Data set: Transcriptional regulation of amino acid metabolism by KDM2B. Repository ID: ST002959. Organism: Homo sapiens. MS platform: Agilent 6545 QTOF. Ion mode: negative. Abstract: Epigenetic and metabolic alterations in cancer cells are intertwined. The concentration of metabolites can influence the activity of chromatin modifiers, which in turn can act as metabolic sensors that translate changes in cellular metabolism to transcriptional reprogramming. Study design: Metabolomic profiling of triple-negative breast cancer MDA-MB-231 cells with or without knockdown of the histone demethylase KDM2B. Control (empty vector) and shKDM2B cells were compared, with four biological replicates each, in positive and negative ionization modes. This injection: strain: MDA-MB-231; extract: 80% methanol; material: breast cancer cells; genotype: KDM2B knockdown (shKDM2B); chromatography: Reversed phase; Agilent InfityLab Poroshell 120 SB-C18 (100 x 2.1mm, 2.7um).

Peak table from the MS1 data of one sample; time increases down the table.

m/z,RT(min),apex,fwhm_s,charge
197.807,0.09,2.5e6,43,-
199.804,0.09,1.2e6,43,-
195.810,0.10,2.0e6,43,-
164.926,0.98,7.7e5,5,-
148.948,0.99,1.8e6,5,1
158.977,1.00,1.6e7,5,1
174.955,1.00,6.3e6,5,1
272.959,1.00,4.5e6,4,1
288.936,1.00,2.7e6,4,1
130.982,1.00,1.6e6,5,1
188.988,1.00,1.1e6,5,1
402.916,1.00,1.0e6,4,1
170.832,1.00,9.6e5,4,-
386.939,1.00,9.4e5,3,-
262.930,1.00,7.1e5,4,1
168.835,1.00,6.2e5,4,-
204.966,1.00,5.7e5,5,-
218.999,1.00,5.0e5,4,1
172.829,1.00,4.5e5,4,-
278.907,1.00,4.5e5,3,1
242.943,1.02,1.4e6,3,-
408.933,1.02,9.5e5,2,-
340.946,1.02,8.1e5,3,-
356.924,1.02,6.7e5,2,1
476.922,1.02,5.1e5,3,-
226.965,1.03,4.6e6,3,1
294.953,1.03,3.8e6,3,1
378.917,1.03,9.0e5,3,-
310.931,1.03,8.0e5,3,-
173.005,1.03,7.7e5,3,-
362.941,1.05,5.1e6,3,1
142.995,1.05,2.4e6,3,-
430.928,1.05,2.2e6,3,1
498.916,1.05,1.6e6,3,1
566.902,1.05,1.4e6,3,1
634.890,1.05,1.2e6,3,-
278.971,1.05,9.2e5,3,-
702.879,1.05,8.8e5,3,1
446.906,1.05,8.4e5,3,-
514.892,1.05,7.1e5,3,-
770.867,1.05,6.7e5,3,1
582.880,1.05,6.3e5,3,-
210.983,1.05,5.7e5,3,-
650.867,1.05,4.7e5,3,1
346.958,1.06,8.8e5,3,-
414.946,1.06,7.7e5,3,-
713.876,1.06,6.9e5,3,-
679.881,1.06,5.9e5,3,2
482.932,1.06,5.8e5,3,-
550.921,1.06,5.3e5,3,-
618.909,1.06,4.7e5,3,-
248.960,1.07,2.4e7,4,1
316.947,1.07,2.3e7,4,1
384.935,1.07,1.8e7,4,1
452.923,1.07,1.6e7,3,1
520.911,1.07,1.3e7,3,1
588.897,1.07,1.2e7,3,1
656.886,1.07,1.0e7,3,1
724.872,1.07,8.0e6,3,1
792.861,1.07,5.8e6,3,1
860.845,1.07,3.2e6,3,-
690.879,1.07,3.0e6,3,1
928.835,1.07,2.2e6,3,1
622.890,1.07,2.1e6,3,-
468.896,1.07,1.6e6,3,-
536.885,1.07,1.4e6,3,-
604.871,1.07,1.4e6,3,-
672.860,1.07,1.3e6,3,1
894.838,1.07,1.1e6,3,1
740.845,1.07,1.1e6,3,-
664.871,1.07,8.5e5,3,-
808.832,1.07,7.7e5,3,1
725.375,1.07,7.5e5,2,2
800.845,1.07,7.1e5,3,-
781.865,1.07,6.7e5,3,-
868.836,1.07,6.5e5,3,1
657.386,1.07,6.3e5,2,-
747.868,1.07,5.4e5,3,2
645.888,1.07,5.3e5,3,-
789.852,1.07,5.0e5,3,-
936.821,1.07,4.8e5,3,1
112.984,1.08,5.1e7,5,1
180.972,1.08,1.1e7,4,1
338.988,1.08,3.9e6,3,1
400.909,1.08,1.5e6,3,-
360.971,1.08,1.2e6,3,-
332.922,1.08,9.8e5,3,-
264.934,1.08,7.2e5,3,-
428.958,1.08,7.0e5,3,-
254.926,1.09,6.9e6,2,-
176.935,1.09,3.6e6,3,-
266.905,1.09,6.1e5,3,-
96.968,1.10,7.1e7,3,-
164.956,1.10,2.0e7,3,-
232.944,1.10,7.9e6,3,-
194.946,1.10,6.3e6,2,-
284.916,1.10,5.2e6,2,-
142.974,1.10,2.9e6,3,-
238.931,1.10,2.3e6,3,-
306.919,1.10,1.7e6,2,-
